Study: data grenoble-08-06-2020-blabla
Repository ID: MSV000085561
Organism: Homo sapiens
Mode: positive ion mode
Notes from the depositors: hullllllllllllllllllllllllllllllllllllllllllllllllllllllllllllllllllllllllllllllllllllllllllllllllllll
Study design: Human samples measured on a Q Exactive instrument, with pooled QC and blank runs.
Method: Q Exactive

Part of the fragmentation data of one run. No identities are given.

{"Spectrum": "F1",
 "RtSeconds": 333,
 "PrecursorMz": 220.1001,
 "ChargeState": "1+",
 "moz": [55.0557,68.0512,72.0460,73.8737,79.0559,91.0561,103.0561,105.0717,107.0512,113.0985,117.0714,118.0666,120.0826,129.0720,130.0671,131.0509,131.0869,144.0826,146.0983,156.0830,157.0667,174.0938,174.9875,176.0734,192.1037,198.0036,220.0998],
 "height": [15,71,43,15,104,104,122,645,140,13,14,29,149,129,129,74,16,39,143,150,23,941,56,23,20,40,1000]}

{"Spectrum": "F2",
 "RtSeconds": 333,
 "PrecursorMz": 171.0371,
 "moz": [55.0558,72.0461,78.9988,83.0508,83.0872,84.0462,88.9543,89.0728,89.9417,93.0719,97.0094,102.0147,107.0874,107.9525,120.0255,125.0050,125.9633,130.0098,130.0518,130.9684,135.1189,143.0416,146.9628,147.9658,148.0206,148.9792,153.0936,171.0376],
 "height": [138,580,177,33,165,45,48,634,32,23,882,24,58,31,444,24,26,398,39,50,26,31,33,44,1000,162,24,66]}

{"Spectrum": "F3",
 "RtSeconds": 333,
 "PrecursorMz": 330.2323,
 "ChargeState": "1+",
 "moz": [55.0558,57.0351,59.0508,60.0824,65.0404,67.0559,81.0718,83.0873,85.0302,85.0665,107.0873,109.1031,127.1137,133.1031,141.1293,144.1039,145.0518,151.1138,169.1246,253.1472,271.1575,330.2318],
 "height": [22,13,18,100,6,301,26,23,308,13,6,577,243,11,23,34,17,8,21,9,19,1000]}

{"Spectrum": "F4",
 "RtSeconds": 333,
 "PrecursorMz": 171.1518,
 "moz": [55.0558,60.9882,69.0717,71.0508,72.0461,78.9987,83.0873,84.0461,88.9545,89.0727,89.9417,93.0715,97.0094,102.0146,107.0874,107.9523,111.0822,120.0255,125.9628,130.0098,130.0517,130.9681,143.0414,146.9630,147.9648,148.0205,148.9791,171.1515],
 "height": [123,25,35,26,562,145,171,49,42,686,48,25,871,29,34,53,25,469,78,382,31,103,38,28,36,1000,279,907]}

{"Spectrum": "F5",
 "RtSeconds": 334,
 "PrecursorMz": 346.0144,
 "moz": [55.9359,56.0511,70.0668,71.9311,72.9388,84.0462,88.0411,90.9495,97.0779,99.0935,99.9499,111.0938,112.1014,113.9655,114.9369,115.9812,116.9526,117.9606,130.0518,132.9475,156.0917,157.0079,217.0272,230.0018,243.0096,261.0199,302.0235,346.0142],
 "height": [36,82,205,59,88,278,122,81,81,77,45,66,571,35,55,38,57,34,400,56,32,59,1000,34,41,34,640,505]}

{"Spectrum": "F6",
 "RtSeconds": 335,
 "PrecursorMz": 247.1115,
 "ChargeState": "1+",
 "moz": [67.0559,81.0715,91.0559,95.0874,105.0716,109.0671,118.0670,119.0876,120.0831,121.1031,130.0670,132.0828,144.0833,146.0623,147.1192,157.1035,159.0940,165.1299,170.0623,175.1144,187.0887,188.0732,193.1258,201.1051,205.1002,229.1004,229.1467,247.1127],
 "height": [67,185,129,50,93,52,101,72,51,65,417,278,64,385,346,62,1000,127,152,141,151,929,58,825,266,98,574,62]}

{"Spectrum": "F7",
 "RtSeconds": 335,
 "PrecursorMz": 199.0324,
 "moz": [55.0195,67.0560,74.0982,78.9987,79.0560,91.0559,93.0717,97.0094,100.0775,106.9938,107.0874,109.1029,111.0460,111.0822,117.0718,125.0044,125.0616,128.9527,130.0097,135.0824,139.0773,146.9634,148.0206,153.0932,158.0051,163.0775,176.0158,181.0883],
 "height": [31,42,232,81,39,32,127,243,70,353,47,30,53,35,47,1000,38,44,39,287,82,53,86,474,393,56,366,561]}

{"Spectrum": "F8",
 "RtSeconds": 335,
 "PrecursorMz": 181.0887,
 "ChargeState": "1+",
 "moz": [55.0195,55.0558,67.0559,79.0559,81.0716,83.0874,91.0560,93.0717,107.0511,107.0874,109.1030,111.0460,111.0823,116.9737,117.0717,119.0872,123.0406,124.0525,125.0616,125.0981,135.0824,137.0379,139.0773,142.0630,153.0931,163.0412,163.0774,181.0886],
 "height": [313,107,352,254,127,128,149,516,71,215,188,158,367,43,187,64,47,207,67,72,1000,64,482,56,880,48,98,378]}

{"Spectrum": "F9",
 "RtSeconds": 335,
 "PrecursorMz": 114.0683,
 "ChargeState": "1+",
 "moz": [58.0667,68.0512,69.0714,70.0667,72.0461,72.0822,72.9388,73.0485,79.0558,83.0871,86.0620,86.0730,86.0984,90.9494,91.0029,91.0591,93.0387,96.0460,96.0825,96.9467,100.0081,104.0837,114.0681],
 "height": [7,81,6,6,19,5,44,41,11,11,21,104,5,16,20,172,6,6,7,9,7,26,1000]}

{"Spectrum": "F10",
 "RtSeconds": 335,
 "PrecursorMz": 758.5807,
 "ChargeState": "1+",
 "moz": [60.0824,71.0746,86.0982,98.9859,104.1089,125.0017,184.0759,758.5784],
 "height": [78,32,364,29,23,231,1000,612]}

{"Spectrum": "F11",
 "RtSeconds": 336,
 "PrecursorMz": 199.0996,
 "moz": [55.9360,67.0560,74.0981,78.9988,79.0559,93.0717,97.0094,100.0775,106.9938,107.0874,111.0459,125.0044,128.9526,130.0096,135.0823,135.9472,139.0772,146.9633,148.0204,153.0931,153.9580,158.0050,158.9635,163.0777,176.0158,176.9743,181.0883,199.0987],
 "height": [92,36,229,75,36,90,230,66,336,36,37,1000,132,37,232,52,71,145,73,362,51,384,73,40,375,45,472,56]}

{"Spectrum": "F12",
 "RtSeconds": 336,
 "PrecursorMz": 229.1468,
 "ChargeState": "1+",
 "moz": [55.0194,55.0557,67.0559,69.0715,79.0560,81.0716,83.0509,83.0872,91.0559,93.0718,95.0508,95.0873,97.0667,105.0717,107.0872,109.0667,119.0874,121.1031,123.1187,129.0717,133.1032,147.1188,157.1034,165.1297,175.1141,193.1251,211.1348,229.1464],
 "height": [48,30,111,65,59,300,27,34,114,53,28,55,64,178,68,39,160,99,166,38,53,685,132,318,153,93,46,1000]}

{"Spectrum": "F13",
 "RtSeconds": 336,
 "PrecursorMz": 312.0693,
 "moz": [53.0402,60.0824,65.0402,67.0559,81.0716,85.0302,92.0513,93.0591,94.0669,99.0572,104.0513,108.0462,123.1187,132.0462,146.0731,150.0571,151.1139,152.0727,160.0892,166.0522,178.0636,186.0686,187.0765,188.0844,194.0411,214.0197,253.1469,312.0689],
 "height": [32,60,37,68,71,583,27,54,184,49,67,163,187,44,28,217,33,77,91,78,70,27,33,56,36,205,48,1000]}

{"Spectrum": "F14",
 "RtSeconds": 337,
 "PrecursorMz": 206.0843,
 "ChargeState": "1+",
 "moz": [91.0558,115.0562,117.0593,118.0670,130.0670,131.0753,132.0827,142.0670,143.0750,144.0828,146.0621,160.0779,170.0624,188.0732,206.0840],
 "height": [11,26,26,1000,815,66,232,56,41,165,585,926,413,918,792]}

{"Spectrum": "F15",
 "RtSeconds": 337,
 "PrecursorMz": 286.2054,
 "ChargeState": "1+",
 "moz": [55.0558,57.0352,60.0825,85.0302,97.1031,125.0980,144.1039,227.1309,286.2051],
 "height": [19,14,109,1000,25,16,27,69,601]}

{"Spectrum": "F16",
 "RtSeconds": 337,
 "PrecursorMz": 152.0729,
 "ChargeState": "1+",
 "moz": [65.0402,88.0060,92.0512,93.0352,97.0113,107.0510,110.0619,111.0219,111.0459,134.0620,152.0728],
 "height": [16,57,27,13,49,10,891,20,32,25,1000]}

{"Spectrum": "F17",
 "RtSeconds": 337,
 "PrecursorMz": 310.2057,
 "moz": [57.0351,60.0824,79.0560,81.0716,85.0302,91.0561,93.0717,103.0408,105.0717,107.0874,121.1031,131.0875,144.1041,149.0982,157.0517,251.1313,310.2054],
 "height": [15,61,52,102,1000,11,49,22,43,19,48,24,22,27,48,58,654]}

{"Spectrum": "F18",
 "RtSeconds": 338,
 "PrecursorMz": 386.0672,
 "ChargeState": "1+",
 "moz": [53.0400,80.0511,81.0716,82.0666,83.0873,95.0874,97.0665,105.0719,108.0464,109.0669,110.0619,121.0541,126.0569,136.0529,138.0568,139.0647,154.0520,156.0677,159.1189,179.0837,185.0547,202.0195,231.0066,290.0772,307.0806,322.1034,367.3397,386.0666],
 "height": [31,25,22,11,15,24,17,12,30,37,175,50,416,16,308,30,125,148,13,13,221,28,11,33,80,64,15,1000]}

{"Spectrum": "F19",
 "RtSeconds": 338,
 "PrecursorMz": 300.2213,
 "moz": [55.0558,57.0351,60.0824,69.0716,85.0302,93.0718,95.0872,111.1187,121.1030,139.1136,144.1040,171.0674,241.1465,300.2208],
 "height": [14,13,80,140,1000,11,14,78,16,91,25,17,108,776]}

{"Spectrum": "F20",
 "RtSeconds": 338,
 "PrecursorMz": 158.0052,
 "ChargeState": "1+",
 "moz": [55.9360,60.9881,70.0668,78.9987,84.0462,97.0094,106.9938,112.0775,112.1140,120.0255,125.0044,130.0098,130.0672,146.9633,148.0206,158.0053],
 "height": [26,13,13,122,19,440,282,27,39,40,1000,36,28,11,98,18]}

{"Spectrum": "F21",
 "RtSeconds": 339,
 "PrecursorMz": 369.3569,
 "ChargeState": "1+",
 "moz": [55.0559,57.0716,67.0559,69.0716,71.0872,79.0559,81.0717,83.0873,91.0561,93.0717,95.0874,97.1028,105.0717,107.0874,109.1031,119.0874,121.1032,123.1186,133.1032,135.1189,147.1189,149.1350,161.1347,175.1505,189.1666,215.1824,243.2139,369.3565],
 "height": [40,53,90,71,48,37,165,81,32,94,187,39,92,79,145,90,64,57,76,119,229,63,159,63,42,45,36,1000]}

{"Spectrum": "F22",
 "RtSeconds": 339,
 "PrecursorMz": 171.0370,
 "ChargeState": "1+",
 "moz": [55.0559,60.9881,69.0718,72.0461,78.9988,83.0873,84.0460,88.9541,89.0728,89.9415,93.0716,97.0094,102.0145,107.0872,107.9522,111.0823,120.0255,125.0979,125.9627,130.0098,130.0519,130.9683,143.0420,146.9638,148.0205,148.9789,153.0937,171.0368],
 "height": [120,24,26,534,147,174,41,36,609,40,27,868,22,31,37,23,407,31,30,377,30,40,25,21,1000,158,26,63]}

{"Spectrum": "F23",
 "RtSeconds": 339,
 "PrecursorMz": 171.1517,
 "moz": [55.0559,60.9880,68.0877,69.0715,72.0461,78.9988,83.0873,84.0460,88.9544,89.0727,89.9417,93.0714,97.0095,97.1028,102.0148,107.0871,107.9521,120.0255,125.0981,125.9628,130.0098,130.0519,130.9685,143.0414,147.9661,148.0205,148.9791,171.1515],
 "height": [151,32,25,41,594,155,183,41,41,686,68,31,928,27,31,35,60,478,28,65,378,43,81,40,26,1000,308,927]}

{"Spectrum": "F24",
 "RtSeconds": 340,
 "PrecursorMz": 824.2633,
 "moz": [56.0511,60.0461,70.0668,83.0621,84.0462,84.0826,86.0982,87.0571,88.0412,91.0560,101.0728,102.0569,103.0559,110.0732,112.0887,115.0885,120.0827,121.0861,129.1042,130.0669,132.0827,136.0779,144.0828,159.0938,162.0937,207.1157,235.1104,824.2711],
 "height": [96,86,645,74,227,452,421,99,59,73,66,82,103,410,103,80,1000,77,261,104,80,159,101,168,64,270,67,203]}

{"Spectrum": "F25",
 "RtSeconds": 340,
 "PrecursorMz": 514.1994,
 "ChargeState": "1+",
 "moz": [81.0722,159.0459,177.0573,195.0679,207.0681,223.0617,261.1153,275.1312,285.1147,303.1274,321.1376,514.2062],
 "height": [17,80,128,36,1000,11,12,87,29,48,838,17]}

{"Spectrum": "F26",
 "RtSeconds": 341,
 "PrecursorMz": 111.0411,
 "moz": [55.0194,55.0557,56.9664,57.9364,60.0459,65.0406,68.0512,69.0717,77.0146,78.0004,79.0009,82.0543,83.0511,83.0621,83.0873,87.0058,88.0060,88.8988,90.0104,92.9509,93.0716,96.0112,96.9538,97.0114,98.0091,99.0153,100.0131,106.0168],
 "height": [29,41,31,18,16,12,101,16,14,36,43,62,27,143,13,232,1000,12,20,13,62,37,14,913,29,62,30,53]}

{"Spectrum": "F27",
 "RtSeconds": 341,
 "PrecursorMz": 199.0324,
 "moz": [55.0558,55.9361,72.0462,74.0981,78.9988,81.0718,83.0873,88.9702,93.0715,97.0094,100.0774,106.9938,120.0256,125.0044,125.9629,128.9527,130.0098,135.9471,143.0153,146.9632,148.0204,153.9581,158.0050,158.9634,169.9797,176.0158,176.9745,199.0321],
 "height": [18,39,14,204,80,11,17,12,13,210,58,363,13,1000,10,51,36,20,10,61,94,17,400,28,11,389,17,18]}

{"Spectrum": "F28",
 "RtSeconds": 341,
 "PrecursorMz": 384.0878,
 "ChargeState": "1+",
 "moz": [78.0356,81.0714,92.0513,96.0461,106.0671,107.0746,108.0463,110.0619,122.0619,124.0413,125.0488,136.0410,138.0568,152.0726,153.0806,153.9974,154.0518,167.0057,168.0676,170.0825,182.0296,185.0546,200.0403,366.0772,384.0874],
 "height": [47,14,12,17,10,26,20,27,75,12,15,14,1000,45,208,13,44,21,68,17,23,18,809,10,281]}

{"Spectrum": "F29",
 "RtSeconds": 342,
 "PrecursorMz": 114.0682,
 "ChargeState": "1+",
 "moz": [68.0512,69.0715,70.0670,72.0461,72.0824,72.9388,73.0485,79.0560,83.0872,86.0730,90.9492,91.0028,91.0591,96.0457,96.0827,100.0077,104.0835,114.0681],
 "height": [70,13,7,21,10,33,43,8,6,107,15,21,168,6,9,7,18,1000]}

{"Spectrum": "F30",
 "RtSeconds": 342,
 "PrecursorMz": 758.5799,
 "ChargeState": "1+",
 "moz": [56.0510,60.0824,71.0746,86.0982,98.9860,104.1088,125.0017,184.0759,758.5789],
 "height": [12,81,39,375,29,24,211,1000,579]}

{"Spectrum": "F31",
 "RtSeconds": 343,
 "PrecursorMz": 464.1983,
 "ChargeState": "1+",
 "moz": [69.0715,84.0826,85.0303,86.0981,91.0561,112.0775,115.0561,137.0616,141.0203,143.0511,147.0823,151.1017,160.0539,161.0617,171.0463,175.0777,188.0492,203.0730,288.1631,297.1271,464.1971],
 "height": [43,40,14,35,12,66,54,283,11,88,25,21,47,32,64,69,30,1000,640,25,984]}

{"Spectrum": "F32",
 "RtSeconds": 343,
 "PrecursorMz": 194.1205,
 "moz": [50.9110,58.0667,82.9350,107.0511,109.9603,118.9562,123.0472,135.0460,135.1185,138.0680,141.9725,148.0774,149.0615,166.0878,170.9751,171.9618,174.0143,176.0725,194.1203],
 "height": [7,195,18,62,17,9,8,671,17,43,63,15,26,11,58,9,10,11,1000]}

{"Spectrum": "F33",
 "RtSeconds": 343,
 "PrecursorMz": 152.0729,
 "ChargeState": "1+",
 "moz": [65.0403,79.0005,82.0667,88.0061,92.0512,93.0352,97.0114,100.0159,106.0169,107.0508,110.0620,111.0222,111.0459,115.9660,116.9739,129.0222,133.9768,134.0619,138.9821,152.0728],
 "height": [14,24,12,205,21,22,152,18,12,12,982,91,33,36,11,13,30,29,12,1000]}

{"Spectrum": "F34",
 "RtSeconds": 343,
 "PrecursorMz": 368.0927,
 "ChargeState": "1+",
 "moz": [51.0246,65.0403,68.0148,92.0513,94.0669,122.0620,137.0492,138.0570,140.0726,150.0566,151.0105,152.0728,154.0342,156.0684,170.0833,184.0453,185.0551,193.1000,320.0894,334.1055,335.1118,368.0924],
 "height": [9,78,10,686,10,241,15,49,70,9,8,248,22,9,30,218,40,8,15,12,16,1000]}

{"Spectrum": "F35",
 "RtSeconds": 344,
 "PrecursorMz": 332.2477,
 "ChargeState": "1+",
 "moz": [57.0352,60.0824,69.0716,85.0302,103.0408,135.1187,144.1039,145.0515,153.1296,255.1618,273.1735,332.2475],
 "height": [20,103,49,1000,34,26,34,51,27,20,15,831]}

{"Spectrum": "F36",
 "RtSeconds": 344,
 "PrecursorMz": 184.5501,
 "moz": [69.0716,72.9388,79.0559,84.9615,86.0982,93.0716,98.0620,98.9631,107.0877,113.9655,114.9581,115.9661,116.9738,117.9817,121.1031,122.0621,125.1095,126.0932,132.9687,133.9765,138.0569,139.0601,139.9899,143.0358,154.0524,161.9718,165.0143,166.0217],
 "height": [63,78,75,272,96,94,63,68,123,101,302,183,418,184,158,83,93,478,312,129,1000,76,85,133,76,157,127,218]}

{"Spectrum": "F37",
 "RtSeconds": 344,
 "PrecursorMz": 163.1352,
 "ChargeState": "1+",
 "moz": [55.0558,57.0715,67.8881,73.0664,79.0559,80.9468,83.0872,89.0615,91.0560,93.0719,95.0509,96.9485,98.9576,100.0261,101.0979,105.0354,107.0511,107.0721,107.0871,116.9679,117.0720,118.0367,121.0668,130.0881,135.0826,139.9840,140.0314,145.0672],
 "height": [485,1000,61,53,57,181,104,878,37,50,35,34,54,80,219,37,57,265,49,385,42,80,40,43,56,695,35,32]}

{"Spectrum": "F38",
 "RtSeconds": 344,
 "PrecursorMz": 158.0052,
 "moz": [55.9360,70.0668,78.9987,84.0462,97.0094,106.9938,112.0776,112.1139,120.0257,125.0044,130.0098,130.0671,146.9630,148.0205,158.0057],
 "height": [20,14,110,13,437,249,24,39,36,1000,42,23,17,108,20]}

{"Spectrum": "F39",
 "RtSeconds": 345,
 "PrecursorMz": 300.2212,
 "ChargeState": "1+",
 "moz": [55.0195,55.0559,57.0351,60.0825,67.0560,69.0715,71.0508,73.0302,85.0302,95.0873,99.0459,111.1187,139.1136,144.1040,157.0515,157.1243,202.1616,241.1468,300.2208],
 "height": [13,32,22,77,11,71,29,19,925,15,789,16,53,24,19,17,9,137,1000]}

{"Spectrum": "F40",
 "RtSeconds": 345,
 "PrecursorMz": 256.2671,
 "moz": [55.0558,57.0715,60.0823,67.0559,69.0715,71.0872,74.0615,79.0560,81.0715,83.0873,85.0302,85.1031,88.0413,88.0775,93.0716,95.0873,102.0933,107.0873,109.1032,116.1089,162.1153,167.0572,171.0579,182.0985,188.0191,215.0304,239.0950,256.2668],
 "height": [22,107,15,30,18,32,25,19,28,16,53,14,9,111,19,31,71,12,11,20,18,11,12,12,30,43,12,1000]}

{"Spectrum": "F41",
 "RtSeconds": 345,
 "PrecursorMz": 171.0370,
 "moz": [55.0558,60.9881,69.0715,72.0462,78.9988,83.0874,84.0461,88.9544,89.0728,89.9417,93.0716,97.0095,102.0150,107.0873,107.9522,120.0255,125.0982,125.9629,128.9529,130.0099,130.0515,130.9684,143.0418,147.9662,148.0205,148.9791,153.0931,171.0363],
 "height": [106,24,26,508,165,168,36,40,634,39,32,864,36,31,35,480,23,49,18,371,28,41,38,22,1000,149,19,65]}

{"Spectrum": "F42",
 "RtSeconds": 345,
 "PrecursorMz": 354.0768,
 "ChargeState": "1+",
 "moz": [53.0402,67.0433,80.0513,82.0667,96.0460,108.0463,110.0620,121.0542,124.0410,126.0569,135.0572,136.0411,136.0525,138.0569,139.0647,140.0181,142.0522,155.0054,156.0676,170.0294,179.0842,185.0546,278.0782,306.0728,320.0879,321.0958,354.0767],
 "height": [41,7,32,12,8,44,334,19,8,454,5,12,12,319,20,19,9,8,57,260,9,104,6,21,9,31,1000]}

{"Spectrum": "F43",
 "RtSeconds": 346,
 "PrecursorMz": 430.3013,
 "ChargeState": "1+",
 "moz": [55.0557,76.0411,79.0559,81.0717,91.0561,93.0716,95.0874,105.0718,107.0874,119.0875,131.0878,133.1029,145.1037,147.1189,157.1036,158.0834,159.1192,161.1349,185.1350,199.1509,211.1508,213.1665,217.1614,254.0625,319.2460,337.2577,412.2898,430.3010],
 "height": [42,166,39,70,55,43,51,72,80,76,53,67,75,84,59,73,95,51,50,60,42,83,34,36,53,104,333,1000]}

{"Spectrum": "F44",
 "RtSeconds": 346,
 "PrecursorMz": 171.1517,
 "moz": [55.0559,60.9881,71.9310,72.0461,72.9389,78.9988,83.0873,84.0461,88.9544,89.0728,89.9416,93.0717,97.0095,102.0149,107.0873,107.9523,120.0255,125.0047,125.0980,125.9630,130.0099,130.0517,130.9682,143.0416,148.0205,148.9792,153.0930,171.1516],
 "height": [122,32,21,567,22,147,146,33,28,589,60,36,849,27,23,65,418,31,24,57,401,36,100,33,974,285,21,1000]}

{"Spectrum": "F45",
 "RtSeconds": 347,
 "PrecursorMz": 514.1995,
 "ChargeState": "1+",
 "moz": [81.0718,88.0030,156.8548,159.0461,177.0572,207.0681,223.0618,275.1313,289.0686,303.1266,321.1375,485.0803,514.2008],
 "height": [13,11,11,93,126,1000,14,142,12,249,474,14,14]}

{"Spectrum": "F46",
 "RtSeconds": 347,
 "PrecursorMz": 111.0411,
 "moz": [53.0399,55.0195,55.0558,56.9665,57.9364,68.0513,68.9064,77.0145,78.0006,79.0008,79.0200,81.0715,82.0543,83.0509,83.0621,86.0197,87.0058,88.0061,89.0038,90.0105,91.0560,93.0717,96.0112,97.0114,98.0093,99.0155,100.0143,106.0166],
 "height": [15,40,34,43,13,79,20,28,35,48,15,18,78,30,130,24,270,1000,29,13,22,41,26,814,27,87,39,63]}

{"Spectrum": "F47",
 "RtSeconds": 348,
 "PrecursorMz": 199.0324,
 "moz": [55.9360,71.0508,72.0460,72.9387,74.0982,78.9987,83.0874,88.9701,90.9495,97.0095,100.0776,106.9938,120.0255,121.1030,125.0045,125.9633,128.9526,130.0098,135.9475,146.9635,148.0207,153.9581,158.0051,158.9633,176.0159,176.9742,199.0314],
 "height": [30,10,12,12,224,73,24,14,10,226,65,365,14,11,1000,11,49,49,20,54,91,16,400,22,387,21,23]}

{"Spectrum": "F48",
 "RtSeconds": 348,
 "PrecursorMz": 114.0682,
 "moz": [55.0558,58.0668,68.0512,69.0716,70.0667,72.0463,72.0825,72.9389,73.0486,79.0558,83.0873,86.0731,87.0461,90.9494,91.0029,91.0593,96.0463,96.0827,100.0082,104.0837,114.0681],
 "height": [6,6,65,10,7,21,12,31,36,7,5,104,6,15,12,100,10,9,5,23,1000]}

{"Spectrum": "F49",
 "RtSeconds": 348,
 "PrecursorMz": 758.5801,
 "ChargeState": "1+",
 "moz": [60.0824,71.0748,86.0982,98.9860,104.1089,125.0018,184.0760,758.5790],
 "height": [83,32,374,33,20,238,1000,573]}

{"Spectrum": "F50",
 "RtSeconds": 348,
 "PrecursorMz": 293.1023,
 "moz": [56.0509,60.0460,74.0618,86.0618,88.0411,95.0875,102.0567,104.0724,114.0568,132.0674,151.0500,160.0626,194.9304,247.0945,270.9593,276.1260,293.1016],
 "height": [37,58,102,163,140,18,64,15,134,720,21,1000,14,31,19,19,482]}

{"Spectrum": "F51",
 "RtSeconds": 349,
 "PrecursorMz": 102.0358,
 "moz": [56.0511,56.9664,57.0351,57.0715,58.0668,60.0461,61.0413,74.0617,79.0196,84.0462,85.0302,87.0696,88.0249,97.0095],
 "height": [72,176,133,11,32,111,48,66,72,91,1000,112,49,18]}
